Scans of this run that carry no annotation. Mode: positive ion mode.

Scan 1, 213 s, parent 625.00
84.960:82 91.055:46 108.081:38 114.092:57 134.061:47 135.082:33 201.048:62 215.127:39 229.119:42 253.142:38 279.094:71 287.111:80 295.118:44 393.209:130 394.232:999 395.235:197 407.189:129 409.185:86 433.205:116 471.357:43 506.332:283 507.334:65 539.268:50

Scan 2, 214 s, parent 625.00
84.960:95 91.055:41 107.049:35 108.082:47 112.112:32 114.092:71 134.060:66 135.080:45 201.048:73 215.126:50 229.119:58 265.105:33 279.094:69 287.110:71 295.117:50 319.170:30 393.209:247 394.231:999 395.234:173 407.189:187 409.184:133 410.194:43 433.204:70 471.355:55 506.332:349 507.336:74 539.269:55

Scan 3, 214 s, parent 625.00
84.960:104 91.055:58 107.050:35 108.082:53 112.112:44 114.092:58 134.061:60 135.081:35 201.047:85 215.128:72 229.119:79 265.106:39 279.096:87 287.112:63 295.116:57 393.210:428 394.231:999 395.234:176 407.190:269 407.264:38 408.193:36 409.184:186 410.192:50 433.204:40 471.355:62 506.333:453 507.336:104 539.271:71

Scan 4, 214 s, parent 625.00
84.960:137 91.055:75 108.081:50 112.113:53 114.092:48 134.062:69 135.080:48 201.047:92 215.126:96 229.119:107 265.106:54 279.096:108 287.111:53 295.117:75 324.137:50 349.184:43 393.210:894 394.230:999 395.233:171 407.189:406 407.264:56 408.193:55 409.185:308 410.192:66 471.354:58 506.332:622 507.335:149 539.268:77

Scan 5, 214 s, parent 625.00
84.960:108 91.055:49 108.081:48 112.113:43 114.092:38 133.087:39 201.048:70 215.126:69 229.119:82 265.106:48 279.095:81 287.111:33 295.116:59 349.185:34 393.210:999 394.228:708 395.233:113 407.190:380 407.264:45 408.194:51 409.185:224 410.190:51 411.200:35 471.355:39 506.332:516 507.335:114 538.324:37 539.268:59

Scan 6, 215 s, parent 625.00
84.960:71 91.055:37 108.081:36 133.086:36 201.047:63 215.127:44 229.119:62 265.105:36 279.095:66 295.117:58 393.210:999 394.227:511 395.230:89 407.189:281 407.263:35 408.195:42 409.185:140 410.190:34 506.332:378 507.335:92 539.268:44

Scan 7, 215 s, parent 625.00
84.960:61 91.054:30 108.082:30 133.087:33 201.048:41 229.119:39 279.095:36 295.117:41 393.210:999 394.226:462 395.229:86 407.189:211 407.264:30 409.184:88 506.332:331 507.335:84

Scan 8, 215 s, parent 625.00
84.960:46 133.086:32 201.047:34 279.094:31 295.116:31 393.210:999 394.226:485 395.229:81 407.189:161 407.263:33 409.184:66 471.356:34 506.331:342 507.335:89

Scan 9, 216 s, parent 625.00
84.960:39 133.086:36 279.096:31 393.210:999 394.226:490 395.229:84 407.189:133 407.264:34 409.184:52 471.355:37 506.332:377 507.335:92

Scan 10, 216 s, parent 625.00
84.960:36 133.087:37 393.210:999 394.226:489 395.230:82 407.189:115 407.262:38 409.185:46 471.354:36 506.332:413 507.335:101

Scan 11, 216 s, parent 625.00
84.960:31 133.087:36 393.210:999 394.225:436 395.228:73 407.189:96 407.262:30 409.183:43 471.355:33 506.332:374 507.334:92

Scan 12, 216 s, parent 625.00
84.960:31 133.087:32 393.210:999 394.224:370 395.228:59 407.189:83 409.184:47 506.332:310 507.336:77

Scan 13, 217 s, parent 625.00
84.960:31 133.087:33 393.210:999 394.222:314 395.226:49 407.189:84 409.184:44 506.331:242 507.334:60

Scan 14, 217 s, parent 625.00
133.086:32 362.243:33 393.210:999 393.411:31 394.222:272 395.224:44 407.189:82 409.184:44 506.332:234 507.335:59

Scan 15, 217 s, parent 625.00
84.960:86 89.060:62 133.087:45 362.243:45 393.211:999 394.222:270 407.191:79 409.186:43 506.333:268 507.337:61

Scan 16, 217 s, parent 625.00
84.960:31 133.086:32 362.242:57 393.210:999 394.221:282 395.225:45 407.189:82 409.183:47 506.332:325 507.334:80

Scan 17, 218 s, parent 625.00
84.960:30 133.086:33 362.242:70 393.210:999 393.411:30 394.223:353 395.226:57 407.189:84 409.182:45 506.332:308 507.335:76

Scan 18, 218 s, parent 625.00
133.086:35 362.241:62 393.210:999 393.411:33 394.224:395 395.227:63 407.189:87 409.183:46 506.331:214 507.335:56

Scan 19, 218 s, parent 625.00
133.086:34 184.074:31 362.242:47 393.210:999 393.411:36 394.224:370 395.227:60 407.189:97 409.183:43 506.332:125 507.335:30

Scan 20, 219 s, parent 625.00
133.087:36 362.242:117 393.210:999 393.411:34 394.216:189 407.189:59 409.184:43 506.332:69

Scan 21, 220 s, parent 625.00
84.960:50 133.086:34 166.055:40 201.049:38 216.061:34 265.106:36 279.095:37 362.242:252 363.246:47 393.210:999 394.216:182 407.189:59 409.183:45 506.332:133 516.148:60

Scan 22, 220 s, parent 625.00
84.960:102 91.054:46 112.113:38 114.091:38 133.087:43 135.081:53 166.055:106 201.047:73 210.045:66 212.060:52 216.061:100 265.106:80 279.093:70 289.163:61 303.143:59 322.250:58 340.260:50 362.242:509 363.246:86 393.210:999 394.216:173 407.189:62 409.183:44 493.301:41 506.332:327 507.336:74 516.148:218 583.294:54

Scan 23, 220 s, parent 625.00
84.960:228 91.054:113 114.092:87 135.081:118 136.044:78 154.033:87 166.055:244 201.047:157 210.044:163 212.060:110 216.062:285 265.106:199 279.094:170 289.162:139 303.143:157 322.249:95 340.260:90 362.242:937 363.245:142 393.210:999 394.217:186 477.230:83 493.302:111 506.332:765 507.336:177 516.148:637 517.152:135 583.296:134

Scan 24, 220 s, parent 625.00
84.960:301 91.055:171 112.112:88 114.092:100 135.081:143 154.032:103 166.054:301 201.048:224 210.045:191 212.061:141 216.062:336 235.094:86 265.105:185 266.067:86 279.094:186 289.162:159 303.143:212 362.242:694 363.245:104 367.146:85 393.209:468 477.230:149 493.300:117 506.332:999 507.337:226 516.149:728 517.153:143 583.295:188

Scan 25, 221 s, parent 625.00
84.960:258 91.055:158 112.113:88 115.055:76 120.081:89 135.081:123 166.054:262 201.047:205 210.043:165 212.060:145 216.061:291 235.094:88 265.106:153 273.134:128 279.094:214 289.163:169 303.142:172 362.242:389 393.208:243 477.232:166 488.118:107 493.301:163 506.331:999 507.335:222 516.149:534 517.152:101 583.296:154 583.456:76

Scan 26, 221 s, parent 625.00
84.960:234 91.054:117 112.112:81 114.093:72 120.081:85 135.082:120 166.054:204 201.047:155 210.045:130 212.061:93 216.061:213 235.097:83 265.107:138 273.132:133 279.094:167 289.163:200 301.127:76 303.142:138 306.060:65 362.242:161 393.206:119 477.232:144 488.118:137 493.299:172 506.331:999 507.335:240 516.149:261 583.294:141

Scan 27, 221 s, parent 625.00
84.960:171 91.054:101 112.113:72 114.092:49 120.082:68 135.081:74 166.055:128 201.048:134 210.044:85 212.059:63 216.062:136 235.096:67 265.105:82 273.132:116 279.094:144 289.162:204 301.127:85 303.141:86 347.166:46 362.243:54 393.204:110 477.230:150 488.118:139 493.301:198 506.332:999 507.335:244 516.149:84 583.294:104

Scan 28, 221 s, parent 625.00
84.960:102 91.054:58 112.113:36 120.081:36 135.081:49 166.055:55 201.047:67 210.046:39 216.062:57 235.095:31 265.106:46 273.132:65 279.095:71 289.163:166 301.127:60 303.141:55 347.171:39 393.205:63 477.232:103 488.118:73 493.301:150 506.332:999 507.335:259 508.338:30 583.294:71 597.274:30

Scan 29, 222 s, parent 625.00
84.960:64 91.055:38 135.082:36 201.047:53 265.106:36 273.133:33 279.095:55 289.162:136 301.126:55 303.142:46 477.231:84 493.301:102 506.332:999 507.335:248 508.338:30 583.294:44

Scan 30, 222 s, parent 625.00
84.960:65 91.054:33 201.047:48 279.095:50 289.163:101 301.126:44 303.143:53 477.231:93 493.301:74 506.332:999 507.335:262 583.295:45

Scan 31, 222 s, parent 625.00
84.960:66 91.055:37 201.047:54 265.106:33 279.094:54 289.163:88 301.127:38 303.142:72 347.168:31 477.230:119 493.300:63 506.332:999 507.335:253 508.338:33 583.203:34 583.295:47

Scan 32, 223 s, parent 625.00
84.960:84 91.055:52 112.113:41 120.083:38 135.081:37 201.047:55 265.106:47 279.094:62 289.162:78 301.126:32 303.142:104 347.168:48 348.188:44 409.112:54 421.279:35 477.231:172 481.263:38 493.299:68 505.301:42 506.332:999 507.336:264 583.202:53 583.296:62

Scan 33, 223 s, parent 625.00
77.039:36 84.960:113 91.054:83 107.050:41 112.111:41 114.092:36 120.082:54 135.081:50 201.048:88 213.044:38 235.095:45 265.105:79 279.096:98 289.162:90 303.142:127 347.169:77 348.189:61 409.111:96 421.281:57 477.232:251 478.237:48 481.263:49 493.300:101 505.300:82 506.332:999 507.335:252 583.202:70 583.297:80

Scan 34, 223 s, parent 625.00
84.960:184 91.054:118 107.050:47 112.112:76 120.081:88 135.081:88 201.047:120 235.094:76 265.106:165 279.094:138 283.153:48 289.162:111 303.141:156 319.172:71 347.168:121 348.187:74 361.148:48 409.111:173 421.278:78 477.231:397 478.234:75 481.263:54 493.299:172 505.301:159 506.330:999 507.334:240 583.203:68 583.294:123

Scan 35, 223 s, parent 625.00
77.040:69 84.960:231 91.054:169 107.050:86 112.112:100 115.055:67 120.081:140 135.081:130 201.048:159 213.045:64 235.095:105 265.105:249 279.095:159 283.152:63 289.162:127 303.142:124 319.175:101 347.169:136 361.147:63 409.111:186 421.278:84 477.231:524 478.237:106 493.301:291 505.301:180 506.330:999 507.334:233 583.294:146

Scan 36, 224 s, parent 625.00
84.960:256 91.055:174 107.051:91 112.113:107 120.082:122 135.081:161 201.048:169 213.044:76 235.096:102 265.106:315 279.095:199 283.153:73 289.162:149 295.116:73 303.142:101 319.174:130 329.122:68 347.169:153 361.151:73 409.113:148 421.280:69 477.232:559 478.236:111 493.301:335 505.301:190 506.331:999 507.334:214 583.294:150

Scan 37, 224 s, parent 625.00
77.039:52 84.960:166 91.055:128 107.050:62 112.113:84 120.081:60 135.081:126 201.048:136 213.043:55 235.096:79 265.105:244 279.095:134 283.152:55 289.163:118 319.173:98 329.121:67 347.167:114 361.149:64 363.199:54 409.115:54 451.217:55 477.231:384 478.237:65 493.301:217 505.300:110 506.331:999 507.335:249 583.294:109

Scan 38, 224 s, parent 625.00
84.960:116 91.055:73 107.049:42 112.113:66 135.081:67 174.055:41 201.047:95 213.043:39 235.096:41 265.105:153 279.095:103 283.152:39 289.163:60 295.117:35 319.174:67 329.121:38 347.169:86 363.199:32 451.211:38 477.231:240 478.236:50 479.316:32 493.300:122 505.303:60 506.331:999 507.334:238 508.337:32 583.295:69

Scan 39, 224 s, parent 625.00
84.960:102 91.055:67 107.050:34 112.113:43 120.081:33 132.045:36 135.081:53 159.033:38 174.055:41 201.047:76 213.043:44 265.105:99 279.094:79 289.162:37 295.116:39 319.174:63 329.122:41 347.168:89 363.200:39 451.216:43 477.231:219 478.234:47 479.321:35 493.299:93 505.301:52 506.332:999 507.334:258 583.295:59

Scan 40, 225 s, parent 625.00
84.960:107 91.054:69 107.049:33 112.112:49 132.045:62 135.081:51 159.032:49 174.056:73 195.035:45 201.048:73 213.045:72 265.105:65 271.115:40 279.095:91 295.118:48 319.174:74 347.168:102 363.200:48 451.216:54 477.231:297 478.236:48 479.320:37 493.301:85 505.302:56 506.332:999 507.334:242 523.311:33 583.294:69

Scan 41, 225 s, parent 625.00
84.960:137 91.055:77 112.114:70 132.045:107 135.080:46 159.032:66 174.056:107 195.034:48 201.047:102 213.044:117 223.095:52 265.106:57 271.115:40 279.095:111 295.115:65 319.173:88 347.169:168 363.200:60 421.280:52 451.214:59 477.231:413 478.235:71 491.215:40 493.300:86 505.300:88 506.331:999 507.334:213 583.295:92

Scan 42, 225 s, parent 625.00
84.960:246 91.055:137 112.112:114 132.045:183 135.081:86 159.033:78 164.072:61 174.055:115 195.035:103 201.048:178 213.045:188 223.095:76 271.116:60 279.095:202 283.151:62 295.116:105 319.173:184 347.168:236 363.202:99 421.280:117 451.216:117 477.232:846 478.235:146 493.303:136 505.300:133 506.331:999 507.334:227 583.297:153

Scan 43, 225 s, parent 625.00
84.960:233 91.055:120 112.113:127 132.044:159 135.081:70 149.025:68 174.056:84 195.035:104 201.048:172 213.044:176 223.096:73 279.097:196 283.153:62 295.118:86 319.173:255 347.168:234 363.200:94 421.280:134 451.215:133 477.232:999 478.235:169 491.213:72 493.302:141 505.301:115 506.331:564 507.335:131 578.356:61 583.296:109

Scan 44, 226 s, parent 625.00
84.960:248 91.055:102 112.113:106 115.055:58 132.045:101 135.081:78 149.025:58 201.048:198 213.044:111 279.095:196 283.154:63 295.116:80 319.174:316 333.190:65 347.168:182 361.148:60 363.197:95 405.176:72 421.279:92 451.216:175 477.231:999 478.235:180 491.211:76 493.301:131 505.301:78 506.330:245 523.310:58 583.294:110

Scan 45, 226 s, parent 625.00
84.960:293 91.055:122 105.071:72 110.062:120 112.112:110 115.054:72 132.045:84 135.079:71 149.024:73 201.047:198 279.095:205 283.154:69 295.117:105 319.174:392 333.188:102 347.168:227 363.199:158 421.280:90 436.218:81 451.216:213 477.231:999 478.237:193 491.211:88 493.301:161 505.302:94 506.333:124 523.314:70 583.292:120

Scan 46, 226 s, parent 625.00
84.960:380 91.055:188 105.071:107 107.050:88 110.061:119 112.113:164 115.055:102 120.082:93 135.081:138 201.047:263 279.096:346 295.115:127 319.173:415 333.191:216 347.168:297 361.148:99 363.200:202 393.203:124 421.280:102 436.217:162 437.229:89 451.216:352 477.232:999 478.235:170 491.213:100 493.299:237 523.310:105 583.294:125

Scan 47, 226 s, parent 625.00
84.960:645 91.055:283 107.050:136 110.061:151 112.113:216 115.055:189 135.081:228 188.144:140 201.048:440 279.094:395 279.107:171 281.137:132 295.116:225 319.174:428 333.189:294 347.169:547 363.200:270 393.200:153 405.175:148 436.218:187 437.236:302 451.215:625 477.231:999 478.236:177 493.300:322 505.302:152 523.313:205 583.293:179

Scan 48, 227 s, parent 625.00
84.960:909 91.055:426 110.061:237 112.113:325 115.054:262 120.081:225 135.081:329 188.145:212 201.047:652 225.111:214 230.082:203 279.095:677 281.136:225 295.116:345 307.118:207 319.173:343 333.189:531 347.168:920 363.200:339 393.205:265 405.176:200 436.218:213 437.237:825 451.215:999 477.232:768 493.299:564 523.312:235 583.294:285

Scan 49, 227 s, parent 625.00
77.039:125 84.960:512 91.055:236 97.970:119 105.071:128 112.113:185 135.081:195 188.143:144 201.048:390 230.082:121 279.095:422 283.152:118 295.116:280 333.189:265 347.168:594 348.169:170 361.148:126 363.199:164 379.102:128 405.174:133 437.236:999 438.239:166 451.216:741 477.230:220 493.300:400 505.302:128 523.313:147 583.296:131

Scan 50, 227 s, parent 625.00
84.960:252 91.054:124 112.113:92 115.055:85 135.079:66 174.055:76 188.144:112 195.100:67 201.048:221 265.107:78 279.095:202 283.153:71 295.116:206 333.190:169 347.169:302 348.170:121 363.201:86 379.101:80 393.203:81 405.173:78 437.236:999 438.240:176 451.216:578 452.219:103 493.300:355 494.304:78 505.301:77 583.297:72

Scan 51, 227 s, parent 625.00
84.960:151 91.055:75 112.113:59 115.055:39 135.081:40 174.056:81 188.144:57 201.047:102 265.107:38 279.095:109 283.155:36 295.116:124 333.189:86 347.168:139 348.168:79 379.100:55 393.203:55 405.175:67 421.205:38 437.237:999 438.241:172 451.216:387 452.219:71 453.213:60 465.196:46 493.301:274 494.304:55 523.310:37

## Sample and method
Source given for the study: cover crops
Setting: hydroponic
Method: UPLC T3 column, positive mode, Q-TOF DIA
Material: root exudate
Data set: CoverCrop RootExudates LCMS/MS DIA
